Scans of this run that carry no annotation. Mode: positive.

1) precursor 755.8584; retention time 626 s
m/z:
99.0858,117.0956,133.0900,157.1256,175.1376,177.1176,186.1272,233.1779,389.2525,439.2791,447.2944,454.2830,461.2951,467.3122,483.3073,512.3276,519.3342,563.3785,621.4167,665.4538,679.4616,737.5084
height:
59.9,100.0,45.2,67.1,71.3,55.9,45.0,47.0,49.3,51.3,48.8,71.4,45.9,45.4,55.6,57.9,45.0,56.0,50.8,54.9,50.0,45.9

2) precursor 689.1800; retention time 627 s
m/z:
117.0957,175.1372,380.2488,389.2522,405.2475,409.2695,417.2650,438.2910,446.2881,447.2921,463.2898,467.3115,475.3057,504.3279,505.3367,563.3746,621.4195,637.4149,679.4616,686.7943,687.1279,687.4622
height:
43.3,36.2,31.8,44.2,39.0,27.0,35.9,32.1,40.0,62.5,29.5,28.4,35.6,39.8,53.1,41.1,43.1,35.2,46.7,85.9,100.0,55.1

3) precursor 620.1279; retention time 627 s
m/z:
117.0955,175.1370,186.1279,233.1780,313.2005,331.2113,351.2281,371.2447,380.2491,380.7497,389.2522,409.2699,409.7701,438.2906,438.7910,447.2944,467.3105,467.8111,496.3317,505.3353,525.3519,563.3770
height:
59.9,40.6,25.0,29.0,37.5,28.0,34.8,32.4,76.0,29.9,99.0,87.9,27.1,78.6,41.1,100.0,68.2,34.6,50.1,78.3,24.8,47.0

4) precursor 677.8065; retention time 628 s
m/z:
117.0957,175.1365,361.2227,380.2476,389.2535,395.2540,409.2679,419.2627,424.2742,438.2918,447.2947,453.2954,467.3128,477.3061,482.3165,505.3351,511.3364,535.3465,563.3758,593.3865,621.4200,651.4288
height:
76.6,49.2,47.9,52.7,77.1,59.6,56.6,72.5,73.3,53.6,100.0,93.4,55.2,60.1,74.3,82.2,53.8,47.1,77.0,46.3,78.9,69.2

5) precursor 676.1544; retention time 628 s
m/z:
117.0958,175.1366,233.1781,361.2211,389.2527,395.2532,409.2697,419.2631,424.2744,438.2896,447.2943,453.2958,467.3107,477.3048,482.3167,505.3369,511.3367,535.3477,563.3785,593.3887,621.4188,651.4283
height:
93.1,63.2,46.7,49.3,82.3,61.8,53.2,75.2,78.4,58.7,100.0,72.2,46.9,58.3,60.1,90.5,69.2,61.2,80.5,72.4,87.6,72.1

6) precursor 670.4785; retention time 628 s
m/z:
115.0803,117.0961,157.1265,175.1371,233.1786,361.2220,389.2527,395.2536,409.2722,419.2630,424.2753,438.2905,447.2940,453.2954,467.3103,477.3054,482.3157,505.3356,535.3484,563.3763,621.4185,651.4286
height:
43.7,100.0,41.5,63.8,50.3,50.7,70.5,57.1,43.6,65.0,69.3,45.8,90.0,55.9,38.5,51.8,53.6,60.8,54.4,59.5,42.0,40.9

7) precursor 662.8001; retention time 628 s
m/z:
117.0958,175.1371,186.1283,375.2384,389.2555,402.2630,409.2684,431.2819,433.2776,438.2918,447.2936,460.3033,467.3106,489.3222,491.3201,496.3309,505.3358,518.3465,549.3636,563.3802,607.4037,621.4191
height:
83.6,64.6,38.0,41.6,73.7,54.5,48.1,66.2,68.8,50.8,100.0,61.9,47.3,64.6,47.0,41.2,80.7,41.7,48.4,53.4,50.3,70.0

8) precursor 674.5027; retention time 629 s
m/z:
117.0956,175.1371,361.2240,380.2485,389.2533,395.2534,409.2698,419.2635,424.2763,438.2913,447.2957,453.2943,467.3100,477.3049,482.3166,505.3369,511.3349,535.3447,563.3760,593.3873,621.4199,651.4292
height:
74.6,56.0,46.7,44.7,73.3,57.5,60.3,63.2,73.5,57.3,100.0,75.2,59.1,66.7,71.0,83.1,54.9,52.1,72.8,56.7,85.8,62.1

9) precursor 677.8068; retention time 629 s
m/z:
117.0958,175.1367,361.2223,366.2337,380.2469,389.2537,395.2534,409.2686,419.2635,424.2746,438.2894,447.2944,453.2966,467.3125,477.3047,482.3151,505.3361,511.3387,563.3786,593.3903,621.4188,651.4280
height:
55.5,50.4,46.0,46.3,45.7,77.7,54.2,63.3,67.3,77.9,60.7,100.0,85.4,48.1,65.6,78.6,85.9,50.9,77.8,57.1,82.3,75.0

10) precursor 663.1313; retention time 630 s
m/z:
117.0955,175.1374,373.2417,375.2380,380.2490,389.2529,402.2634,409.2706,431.2823,433.2807,438.2894,447.2956,460.3033,467.3134,489.3220,491.3209,505.3365,518.3459,549.3624,563.3788,607.4024,621.4203
height:
60.4,54.1,46.6,47.8,50.7,77.2,55.1,57.6,59.1,71.2,63.9,100.0,67.1,51.9,52.5,55.7,77.0,40.0,54.3,57.8,64.3,68.5

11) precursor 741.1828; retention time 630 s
m/z:
99.0850,117.0959,133.0894,157.1263,175.1362,380.2487,389.2532,432.2731,433.2781,447.2965,461.2934,467.3110,468.3035,490.3169,505.3380,519.3352,563.3754,621.4160,679.4606,723.4856,725.4683,737.5034
height:
49.6,100.0,48.6,47.8,54.4,46.5,52.0,59.7,46.5,70.0,61.2,45.8,48.1,57.8,60.6,61.7,52.6,52.1,57.6,45.9,56.5,64.7

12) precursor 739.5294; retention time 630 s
m/z:
99.0857,117.0958,157.1268,175.1366,233.1803,389.2546,409.2703,432.2733,435.2603,447.2937,461.2929,490.3142,505.3345,519.3361,563.3766,621.4187,679.4592,725.4658,735.8254,736.1588,736.4980,737.5039
height:
49.5,87.8,61.0,66.9,42.6,47.6,40.3,53.0,41.4,67.0,48.2,54.4,63.1,42.3,56.7,56.4,60.7,43.7,83.9,100.0,93.2,89.9

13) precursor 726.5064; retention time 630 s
m/z:
99.0856,115.0801,117.0958,157.1259,175.1379,389.2541,395.2529,410.2597,419.2641,424.2741,447.2953,453.2946,467.3090,468.2989,482.3168,497.3206,505.3357,526.3413,563.3773,621.4150,679.4606,709.4722
height:
80.0,58.6,100.0,79.9,66.6,68.1,56.7,54.9,68.7,75.5,84.8,63.8,61.4,69.4,77.0,68.7,79.5,56.5,56.1,60.6,73.8,66.3

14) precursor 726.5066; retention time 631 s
m/z:
99.0855,117.0962,175.1372,380.2470,389.2522,409.2681,410.2597,424.2742,438.2902,439.2818,447.2953,453.2951,468.3023,482.3167,489.3224,497.3244,505.3331,526.3427,563.3766,621.4191,679.4619,681.4413
height:
52.0,100.0,55.7,40.9,45.5,46.4,46.4,56.9,45.4,56.0,75.1,49.2,55.8,40.6,40.7,42.0,67.0,58.0,58.1,58.0,53.6,48.0

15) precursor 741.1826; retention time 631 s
m/z:
99.0848,117.0956,151.0900,157.1265,175.1370,389.2517,403.2527,409.2710,432.2730,438.2901,447.2950,461.2928,490.3147,505.3367,519.3324,548.3566,563.3784,577.3774,621.4187,679.4609,725.4683,737.5027
height:
59.5,100.0,65.1,57.5,66.8,70.2,59.0,63.9,76.9,77.8,84.0,91.7,79.7,69.4,64.8,64.8,90.6,57.6,84.5,89.5,74.9,88.1

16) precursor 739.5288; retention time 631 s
m/z:
99.0855,117.0957,157.1269,175.1365,389.2531,403.2511,432.2730,438.2882,447.2938,461.2930,490.3138,505.3342,519.3337,548.3557,563.3796,621.4204,679.4625,725.4677,735.8245,736.1603,736.4957,737.5045
height:
56.9,100.0,58.2,57.7,60.2,53.1,71.5,63.5,82.6,52.1,72.6,71.1,62.5,49.3,60.9,76.0,77.0,55.8,72.3,88.7,79.9,76.5

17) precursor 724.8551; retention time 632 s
m/z:
99.0857,117.0960,157.1261,175.1360,389.2534,409.2678,410.2591,438.2908,439.2821,447.2947,468.3030,497.3197,505.3355,526.3445,555.3655,563.3762,621.4185,679.4622,681.4422,721.1498,721.4863,721.8195
height:
39.5,84.8,45.7,63.9,48.6,35.7,41.5,36.1,40.5,70.8,46.7,44.5,49.1,40.6,37.2,41.7,47.1,53.9,38.8,55.2,100.0,82.2

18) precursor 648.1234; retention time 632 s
m/z:
117.0957,175.1362,233.1771,313.2018,331.2116,351.2293,380.2489,380.7526,389.2532,409.2703,409.7708,438.2916,438.7920,447.2944,467.3118,467.8143,496.3327,505.3374,525.3523,563.3787,621.4208,622.4212
height:
51.9,45.1,27.2,34.7,34.3,28.0,48.0,29.3,77.3,62.5,31.2,65.6,28.6,100.0,64.3,26.5,45.7,83.0,31.4,73.0,77.3,27.1

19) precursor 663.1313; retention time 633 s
m/z:
117.0960,373.2398,375.2378,380.2493,389.2531,402.2619,409.2708,431.2809,433.2799,438.2915,447.2950,460.3035,467.3123,489.3231,491.3204,496.3318,505.3370,518.3457,549.3618,563.3775,607.4046,621.4185
height:
71.8,44.9,56.5,58.3,75.8,56.3,65.2,79.4,83.4,67.1,100.0,74.8,51.5,77.1,69.6,45.2,94.6,47.0,60.7,79.9,68.7,84.6

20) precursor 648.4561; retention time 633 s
m/z:
115.0799,117.0958,175.1367,186.1289,313.2014,331.2136,371.2448,380.2495,389.2539,409.2687,409.7729,438.2901,438.7928,447.2953,467.3117,467.8131,496.3324,505.3371,525.3522,563.3774,621.4188,622.4220
height:
26.7,55.6,48.6,33.1,39.3,32.2,29.5,60.2,79.9,64.8,28.6,72.9,27.6,100.0,70.9,28.4,44.2,90.0,32.7,72.5,88.8,32.1

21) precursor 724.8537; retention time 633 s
m/z:
117.0958,157.1272,175.1366,233.1781,381.2379,389.2543,409.2669,410.2593,438.2905,439.2818,447.2946,468.3009,497.3226,505.3369,555.3650,563.3750,621.4206,679.4622,681.4430,721.1488,721.4871,721.8201
height:
84.8,44.7,66.4,44.1,40.6,44.5,44.5,51.7,47.1,66.4,73.1,62.8,54.2,58.3,42.5,57.1,63.9,59.3,49.0,44.7,100.0,54.0

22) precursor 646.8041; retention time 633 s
m/z:
117.0955,175.1378,186.1274,351.2268,380.2488,389.2536,409.2703,409.7723,438.2910,438.7899,447.2945,448.2971,467.3112,467.8131,496.3330,496.8340,505.3355,525.3538,563.3774,621.4197,622.4219,643.7751
height:
49.8,39.4,27.8,25.4,43.2,77.7,56.8,25.1,56.8,29.6,100.0,24.6,56.6,24.7,45.9,24.7,71.0,32.3,81.1,71.4,25.7,31.1

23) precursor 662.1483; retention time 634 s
m/z:
117.0959,175.1370,373.2392,375.2375,380.2494,389.2526,402.2633,409.2699,431.2814,433.2785,438.2903,447.2945,460.3007,467.3120,489.3245,491.3207,505.3365,518.3439,549.3638,563.3782,607.4052,621.4189
height:
78.0,45.6,48.3,58.1,41.8,73.5,63.8,73.7,77.1,87.8,59.2,100.0,63.8,50.0,60.5,77.7,87.1,43.4,68.1,77.7,70.5,81.6

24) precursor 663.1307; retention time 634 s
m/z:
117.0961,175.1373,373.2384,375.2379,380.2493,389.2540,402.2629,409.2706,431.2823,433.2795,438.2915,447.2938,460.3052,467.3117,489.3229,491.3217,505.3372,518.3434,549.3635,563.3776,607.4051,621.4201
height:
76.4,45.7,50.2,57.2,58.2,76.3,67.9,67.0,73.1,92.7,66.9,100.0,76.1,61.2,81.2,70.3,75.1,38.9,57.0,74.6,65.2,93.8

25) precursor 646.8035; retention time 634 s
m/z:
117.0959,175.1379,313.2025,331.2122,351.2287,371.2432,380.2488,389.2534,409.2699,409.7720,438.2902,438.7925,447.2950,448.2994,467.3124,467.8154,496.3305,505.3367,525.3541,563.3786,621.4205,622.4243
height:
55.9,45.5,33.4,28.2,29.9,28.0,47.3,81.4,69.4,27.1,66.6,30.1,100.0,28.3,55.9,30.6,48.9,90.3,32.6,79.7,87.4,31.1

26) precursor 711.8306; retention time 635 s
m/z:
117.0957,175.1372,380.2486,388.2460,389.2553,405.2497,409.2699,417.2671,438.2900,446.2887,447.2948,467.3124,475.3090,496.3326,504.3282,505.3362,521.3326,562.3742,563.3787,621.4191,679.4615,695.4552
height:
80.2,63.1,42.1,44.9,60.8,41.4,50.6,54.5,54.8,72.9,100.0,49.5,60.0,43.8,47.0,65.7,44.2,41.6,50.0,57.2,65.8,48.9

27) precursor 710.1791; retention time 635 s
m/z:
117.0956,157.1263,175.1365,233.1789,380.2489,389.2537,405.2496,409.2693,417.2660,438.2902,446.2886,447.2950,475.3111,504.3305,505.3354,533.3489,563.3762,621.4214,637.4167,679.4609,695.4580,707.1486
height:
100.0,48.3,70.8,48.2,54.6,85.3,50.7,44.0,53.9,44.6,70.9,95.0,63.2,49.8,88.7,50.8,61.9,64.8,60.1,70.7,63.9,76.9

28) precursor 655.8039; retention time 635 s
m/z:
117.0961,157.1259,175.1376,233.1781,375.2371,380.2513,389.2509,402.2617,409.2692,431.2819,433.2795,438.2906,447.2955,460.3067,467.3137,489.3253,491.3222,505.3380,563.3770,607.4036,621.4182,653.4324
height:
88.5,48.2,65.6,58.2,60.8,54.2,72.0,64.6,65.9,75.7,100.0,75.8,99.1,66.0,53.8,66.9,67.0,87.9,74.4,48.7,64.0,56.9

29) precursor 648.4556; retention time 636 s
m/z:
117.0961,175.1369,313.2017,331.2119,351.2282,380.2482,389.2531,409.2693,409.7724,438.2906,438.7937,447.2953,448.2971,467.3115,467.8111,496.3326,496.8334,505.3356,525.3531,563.3777,621.4201,622.4214
height:
48.4,33.9,28.9,28.7,29.0,52.2,80.0,71.1,31.1,67.5,33.6,100.0,27.5,66.2,30.2,48.7,27.3,83.8,33.8,79.4,87.3,30.7

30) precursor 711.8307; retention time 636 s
m/z:
117.0958,157.1276,175.1372,388.2452,389.2526,405.2459,409.2672,417.2655,438.2894,446.2867,447.2943,463.2881,467.3126,475.3083,496.3324,504.3290,505.3348,563.3773,621.4183,637.4164,679.4617,695.4543
height:
78.1,48.5,58.5,54.6,59.4,50.6,52.1,61.5,64.8,82.4,100.0,47.7,57.1,84.4,44.9,59.9,79.6,67.9,71.2,50.8,73.4,52.7

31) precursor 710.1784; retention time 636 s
m/z:
117.0955,157.1268,175.1363,389.2536,405.2475,409.2702,417.2670,438.2892,446.2881,447.2928,463.2900,467.3103,475.3077,504.3299,505.3359,533.3487,563.3764,579.3710,621.4213,637.4127,679.4620,695.4571
height:
73.9,51.7,74.2,72.4,50.5,62.8,59.1,60.6,63.3,100.0,47.6,45.7,67.9,69.6,76.6,46.0,62.4,46.2,72.3,50.5,69.9,49.8

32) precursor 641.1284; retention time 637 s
m/z:
117.0959,175.1362,186.1283,233.1780,313.2015,351.2277,371.2427,380.2481,389.2538,409.2701,409.7704,438.2906,438.7918,447.2955,467.3127,467.8144,496.3323,496.8336,505.3363,525.3522,563.3785,621.4185
height:
64.4,44.9,24.6,30.6,28.6,27.3,35.3,53.1,75.5,73.9,34.4,74.6,36.5,100.0,61.9,33.6,46.0,24.7,81.2,28.8,61.7,57.3

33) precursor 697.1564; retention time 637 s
m/z:
117.0958,175.1375,233.1782,361.2220,380.2484,389.2537,395.2553,409.2669,419.2625,424.2755,438.2895,447.2938,453.2964,467.3105,477.3064,482.3166,505.3338,511.3381,563.3771,621.4194,651.4290,679.4611
height:
79.6,73.9,50.7,53.0,51.6,72.0,49.9,50.3,78.3,58.8,62.5,100.0,73.6,47.4,52.0,75.3,76.1,56.7,55.3,65.0,55.6,77.3

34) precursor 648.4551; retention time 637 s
m/z:
117.0956,175.1365,313.2014,331.2107,380.2484,389.2525,409.2688,409.7713,438.2902,438.7917,447.2939,467.3112,467.8119,496.3324,496.8326,505.3357,525.3530,563.3784,564.3808,621.4195,622.4214,645.6782
height:
47.5,37.1,33.8,26.8,48.7,81.3,73.3,32.4,79.6,36.1,100.0,66.3,30.9,52.3,29.2,80.5,40.4,79.1,26.0,94.5,34.6,27.6

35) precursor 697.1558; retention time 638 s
m/z:
117.0957,175.1368,380.2500,389.2516,395.2529,409.2681,419.2617,424.2758,438.2900,447.2939,453.2961,467.3101,477.3054,482.3157,496.3343,505.3355,511.3389,563.3792,593.3892,621.4194,651.4296,679.4606
height:
82.5,70.4,65.8,71.0,63.1,56.5,80.4,73.8,80.2,100.0,88.7,64.1,56.9,98.2,56.0,80.3,57.1,89.5,69.6,78.2,63.8,86.8

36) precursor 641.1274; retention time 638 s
m/z:
117.0958,157.1262,175.1372,186.1281,233.1785,313.2008,351.2281,371.2433,380.2487,389.2537,409.2693,409.7710,438.2905,438.7922,447.2946,467.3111,467.8117,496.3315,505.3363,525.3535,563.3759,621.4179
height:
64.5,28.3,50.0,34.9,30.2,34.1,32.3,26.8,57.4,86.5,83.1,34.0,79.7,37.2,100.0,69.7,33.2,46.7,81.3,31.2,56.7,62.8

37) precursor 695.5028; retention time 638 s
m/z:
117.0961,175.1372,380.2488,389.2531,395.2549,409.2686,419.2626,424.2756,438.2902,447.2948,453.2957,467.3112,477.3058,482.3167,505.3376,511.3383,535.3460,563.3768,593.3887,621.4193,651.4312,679.4604
height:
93.6,90.9,58.3,67.5,64.4,59.1,69.4,73.8,54.2,99.4,91.5,55.4,63.8,77.4,93.9,55.7,54.0,83.6,56.9,73.8,71.1,100.0

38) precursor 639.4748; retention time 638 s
m/z:
117.0956,175.1367,233.1779,313.2011,331.2112,351.2275,371.2448,380.2488,389.2533,409.2682,409.7715,438.2905,438.7915,447.2950,467.3113,467.8150,496.3319,496.8344,505.3354,525.3537,563.3762,621.4185
height:
59.1,40.8,24.9,24.7,23.6,35.5,25.8,59.3,74.7,78.8,32.4,81.8,31.0,100.0,67.5,30.6,45.2,25.3,57.5,27.6,50.1,44.7

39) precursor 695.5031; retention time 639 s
m/z:
117.0961,157.1265,175.1373,361.2223,389.2518,395.2554,409.2693,419.2632,424.2744,438.2909,447.2954,453.2956,467.3111,477.3039,482.3152,505.3365,511.3385,535.3470,563.3762,621.4208,651.4285,679.4607
height:
100.0,53.1,70.3,52.6,71.8,57.7,64.2,65.4,70.7,70.3,95.8,76.1,58.3,73.4,76.7,90.7,55.3,57.3,84.0,86.9,72.3,85.0

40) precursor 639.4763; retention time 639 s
m/z:
117.0955,175.1369,186.1280,313.2012,331.2111,351.2284,371.2440,380.2483,389.2541,409.2704,409.7711,438.2911,438.7953,447.2941,467.3122,467.8150,496.3325,496.8322,505.3367,525.3533,563.3780,621.4189
height:
58.8,52.5,31.4,41.0,30.1,32.7,33.7,62.2,85.6,85.7,39.3,91.7,38.1,100.0,82.5,39.8,59.6,27.5,79.7,41.4,53.5,43.5

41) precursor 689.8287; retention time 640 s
m/z:
117.0965,157.1268,175.1368,380.2480,389.2559,395.2541,409.2693,419.2635,424.2741,438.2919,447.2937,453.2959,467.3121,477.3054,482.3176,505.3374,511.3378,535.3488,563.3774,593.3867,621.4187,679.4625
height:
100.0,44.8,66.7,44.2,49.6,44.3,59.7,66.7,49.8,48.7,81.8,57.1,49.8,57.1,45.6,57.6,43.0,40.9,48.2,44.4,50.5,49.7

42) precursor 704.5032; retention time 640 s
m/z:
99.0855,115.0790,117.0957,157.1255,175.1376,389.2523,405.2479,417.2668,438.2907,446.2875,447.2926,475.3086,505.3364,563.3764,579.3772,621.4158,648.1108,648.4433,648.7751,649.1107,682.4691,702.4660
height:
33.0,34.8,82.1,34.5,53.8,39.9,33.5,33.6,38.8,48.1,58.6,34.7,43.7,43.1,32.8,35.8,77.0,100.0,48.9,35.8,40.2,34.4

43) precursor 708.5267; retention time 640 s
m/z:
117.0958,175.1371,388.2473,389.2547,405.2483,409.2698,417.2664,438.2895,446.2873,447.2943,467.3113,475.3092,504.3291,505.3350,533.3483,563.3767,621.4196,679.4618,695.4557,706.1400,706.4746,706.8083
height:
61.0,50.1,57.2,59.5,57.0,46.2,69.8,51.7,86.8,72.5,51.9,66.6,66.2,64.1,46.9,60.3,68.2,72.8,46.9,82.1,100.0,62.7

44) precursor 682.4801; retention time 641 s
m/z:
108.0896,115.0807,117.0964,175.1367,375.2337,389.2528,402.2618,409.2700,431.2803,433.2776,438.2885,447.2929,460.3020,467.3075,489.3245,505.3369,563.3766,621.4203,662.7827,665.4445,678.9460,679.4552
height:
46.1,45.2,100.0,61.3,44.6,75.3,55.6,50.8,76.2,63.1,46.5,97.5,55.8,53.3,55.7,71.0,58.7,58.6,57.9,50.2,48.2,86.7

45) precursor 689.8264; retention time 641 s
m/z:
117.0957,157.1265,175.1372,233.1770,380.2472,389.2522,409.2693,419.2622,424.2739,438.2893,447.2932,453.2950,467.3116,477.3046,482.3161,505.3357,535.3473,563.3789,593.3848,621.4186,651.4292,679.4609
height:
100.0,48.3,69.6,36.5,43.2,51.9,36.5,55.2,51.4,40.3,63.8,55.1,53.8,49.0,41.5,42.7,38.5,49.1,37.3,36.9,46.1,40.6

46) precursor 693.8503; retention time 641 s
m/z:
117.0959,175.1370,389.2521,395.2541,409.2701,419.2628,424.2748,438.2893,447.2942,453.2949,467.3112,477.3050,482.3163,496.3323,505.3352,511.3363,535.3459,563.3772,593.3894,621.4199,651.4318,679.4619
height:
82.5,62.7,70.3,62.6,77.9,79.5,89.7,69.5,100.0,92.4,55.9,67.4,79.0,57.5,74.2,63.5,58.6,71.8,57.3,81.8,69.6,89.0

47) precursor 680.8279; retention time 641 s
m/z:
117.0960,389.2523,402.2622,409.2694,431.2812,433.2776,447.2966,460.3033,489.3245,491.3206,505.3341,549.3629,563.3793,621.4175,677.4604,677.7115,677.7973,677.9570,678.1299,678.4575,678.7009,678.9484
height:
80.7,62.2,66.2,58.8,53.4,61.8,88.8,51.3,62.4,51.7,66.4,50.8,64.0,68.0,90.9,65.1,100.0,55.2,58.5,87.3,77.7,78.5

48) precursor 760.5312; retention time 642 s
m/z:
99.0850,115.0796,117.0960,133.0902,175.1373,233.1783,446.2873,447.2931,453.2919,461.2910,475.3071,490.3144,497.3241,504.3282,505.3387,519.3358,577.3773,621.4208,679.4598,697.1428,711.4836,711.8140
height:
67.2,54.4,100.0,58.1,55.4,55.2,59.4,60.2,54.1,67.3,50.9,69.8,58.7,59.1,69.5,71.2,53.4,52.1,54.9,50.9,55.5,56.7

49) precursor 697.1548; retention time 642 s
m/z:
117.0957,175.1368,366.2333,389.2537,395.2532,409.2690,419.2634,424.2751,438.2909,447.2954,453.2959,467.3117,477.3048,482.3163,505.3373,511.3365,540.3561,563.3782,593.3844,621.4167,651.4288,679.4599
height:
84.8,54.0,53.1,76.2,67.1,82.8,70.5,86.0,78.2,88.0,100.0,66.6,53.6,73.9,87.1,68.4,54.6,71.3,56.4,82.2,70.0,90.0

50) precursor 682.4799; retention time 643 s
m/z:
117.0961,175.1365,373.2397,375.2373,389.2526,402.2602,409.2690,431.2835,433.2792,438.2902,447.2947,460.3046,467.3123,489.3219,491.3194,496.3310,505.3363,518.3441,563.3763,621.4186,665.4448,679.4587
height:
62.8,57.6,57.9,53.9,71.0,51.1,67.4,79.8,67.7,69.6,82.1,86.0,57.7,70.6,64.8,54.9,83.4,50.9,80.2,77.5,76.3,100.0

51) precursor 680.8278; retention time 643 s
m/z:
117.0957,175.1361,389.2541,402.2619,409.2692,431.2821,433.2790,438.2911,447.2935,460.3058,467.3113,489.3241,505.3347,563.3767,607.4043,621.4177,665.4474,677.4571,677.7095,677.9591,678.4513,678.7031
height:
91.7,64.6,71.1,68.0,60.0,75.0,70.2,69.9,100.0,64.2,62.0,66.1,79.3,78.4,66.0,72.1,74.2,86.3,76.3,71.3,70.4,63.6

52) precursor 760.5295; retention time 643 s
m/z:
87.0496,99.0854,115.0798,117.0956,157.1260,175.1378,186.1270,409.2657,432.2762,438.2918,447.2928,461.2929,467.3126,468.3021,489.3193,490.3138,505.3354,519.3367,548.3526,621.4161,679.4612,737.5054
height:
55.6,100.0,58.6,90.1,72.3,72.6,54.1,63.3,77.4,64.4,80.8,77.3,76.3,60.8,53.0,82.7,63.4,66.9,61.8,59.8,85.3,72.4

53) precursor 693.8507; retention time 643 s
m/z:
117.0951,175.1371,389.2523,395.2533,409.2701,419.2652,424.2737,438.2895,447.2938,453.2949,467.3107,477.3053,482.3155,496.3304,505.3350,511.3390,535.3471,563.3756,593.3886,621.4211,651.4304,679.4596
height:
79.0,58.9,73.2,63.7,60.4,73.7,89.8,64.1,100.0,84.2,57.6,64.2,73.2,50.6,82.7,70.0,54.7,57.7,53.2,68.4,79.4,82.8

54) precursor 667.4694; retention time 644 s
m/z:
117.0962,157.1252,175.1366,186.1269,233.1776,313.2002,371.2447,380.2492,389.2534,409.2695,438.2916,447.2950,467.3127,467.8100,496.3309,505.3374,525.3553,563.3776,621.4183,648.1104,648.4464,648.7822
height:
54.6,30.7,48.7,32.9,27.6,30.5,27.4,41.4,57.0,60.7,68.1,78.3,58.4,30.4,40.4,66.7,31.3,58.0,63.0,100.0,80.7,43.2

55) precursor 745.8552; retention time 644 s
m/z:
117.0949,157.1271,175.1378,233.1788,410.2630,424.2739,438.2883,439.2817,447.2933,453.2976,467.3084,468.3033,475.3120,482.3169,497.3206,505.3358,511.3363,526.3442,696.8098,697.1430,737.5013,739.4843
height:
96.2,76.0,100.0,62.8,54.0,55.5,68.1,61.0,78.5,68.4,55.2,62.4,56.8,63.7,66.6,74.7,58.8,62.2,73.4,69.7,77.2,59.3

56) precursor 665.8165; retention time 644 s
m/z:
117.0962,175.1369,186.1279,233.1793,380.2496,389.2538,409.2682,409.7720,438.2903,438.7919,447.2936,467.3116,496.3341,496.8341,505.3343,525.3532,563.3777,621.4196,662.7867,663.1199,663.4545,663.7911
height:
29.4,21.8,15.1,15.1,22.5,30.8,27.3,15.6,30.5,18.5,45.9,30.9,25.7,15.7,35.8,15.8,39.2,39.4,92.2,100.0,70.7,25.7

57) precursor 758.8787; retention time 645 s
m/z:
117.0958,151.0883,157.1268,175.1374,389.2508,409.2701,432.2728,435.2607,438.2886,447.2985,461.2938,467.3097,490.3174,496.3323,505.3376,519.3359,563.3776,621.4175,737.5032,755.1794,755.5105,755.8417
height:
100.0,57.2,56.6,80.6,72.5,55.3,78.8,59.5,57.9,72.0,87.1,53.8,60.3,54.2,77.2,83.4,62.6,62.4,70.4,95.1,90.8,67.2

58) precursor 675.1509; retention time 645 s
m/z:
117.0959,175.1374,375.2380,380.2496,389.2535,402.2623,409.2693,431.2816,433.2811,438.2929,447.2955,460.3058,467.3119,489.3227,491.3220,496.3334,505.3382,549.3625,563.3757,607.4031,621.4206,665.4459
height:
100.0,66.6,52.7,56.7,65.0,63.2,59.8,75.0,76.4,75.0,97.1,67.2,79.7,56.9,65.3,44.3,77.2,53.8,65.7,60.4,49.8,49.6

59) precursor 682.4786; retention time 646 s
m/z:
117.0959,375.2379,389.2530,402.2628,409.2695,431.2830,433.2799,438.2918,447.2947,460.3044,467.3118,489.3242,491.3205,496.3329,505.3376,518.3453,549.3625,563.3774,607.4053,621.4196,665.4450,679.4617
height:
77.2,66.4,76.2,80.5,68.2,87.7,73.6,82.5,88.6,79.5,72.8,67.6,66.0,58.7,81.2,53.2,54.4,77.1,61.8,76.7,62.7,100.0

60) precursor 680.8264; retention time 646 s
m/z:
117.0958,175.1372,375.2362,380.2488,389.2537,402.2625,409.2686,431.2813,433.2790,438.2911,447.2949,460.3048,467.3123,489.3230,491.3221,505.3373,518.3434,549.3617,563.3785,607.4030,621.4202,665.4455
height:
78.4,65.7,58.8,67.7,61.9,68.7,65.4,79.2,80.7,76.5,100.0,62.7,67.3,64.9,74.2,63.5,50.4,60.9,70.4,68.6,78.5,83.9

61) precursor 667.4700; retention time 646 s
m/z:
117.0958,175.1373,186.1291,313.2010,331.2129,371.2430,380.2493,389.2541,409.2705,438.2913,438.7916,447.2945,467.3116,467.8134,496.3331,496.8369,505.3362,525.3532,563.3782,621.4192,622.4239,648.1107
height:
46.3,49.0,30.0,32.4,26.1,31.0,49.5,68.1,73.9,72.4,30.6,100.0,57.8,31.2,54.0,26.0,77.2,33.0,71.0,78.0,25.4,28.4

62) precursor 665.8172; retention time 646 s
m/z:
117.0958,175.1372,186.1289,233.1791,380.2504,389.2534,409.2708,409.7717,438.2908,447.2946,467.3107,467.8144,496.3320,496.8324,505.3376,525.3530,563.3802,621.4213,622.4241,662.7843,663.1212,663.4574
height:
41.8,47.2,31.3,30.1,39.8,71.5,70.0,27.5,69.6,100.0,62.9,32.1,40.4,30.0,76.0,36.4,70.3,76.5,33.5,44.6,51.5,40.2

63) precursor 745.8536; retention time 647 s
m/z:
99.0855,117.0958,175.1374,409.2706,410.2589,438.2913,439.2800,447.2953,467.3128,468.3033,496.3318,497.3251,497.8235,505.3347,526.3446,555.3669,563.3792,621.4207,679.4615,737.5021,739.4841,745.8425
height:
1.8,2.9,2.3,2.3,2.2,2.3,2.6,2.7,1.8,3.1,1.7,2.6,1.8,2.3,2.0,2.3,2.2,2.0,2.3,2.6,1.9,100.0

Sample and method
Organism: Mus musculus
Instrument: impact
This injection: treatment: Trypanosoma cruzi infection (CL+Luc); time: day 28 post-infection; extract: 50% methanol; material: feces; latitude and longitude as deposited: 32.84 N, 117.26 W; health: Chagas disease (infected); method: LC-MS C18 positive ESI, maXis Impact; infection phase: post
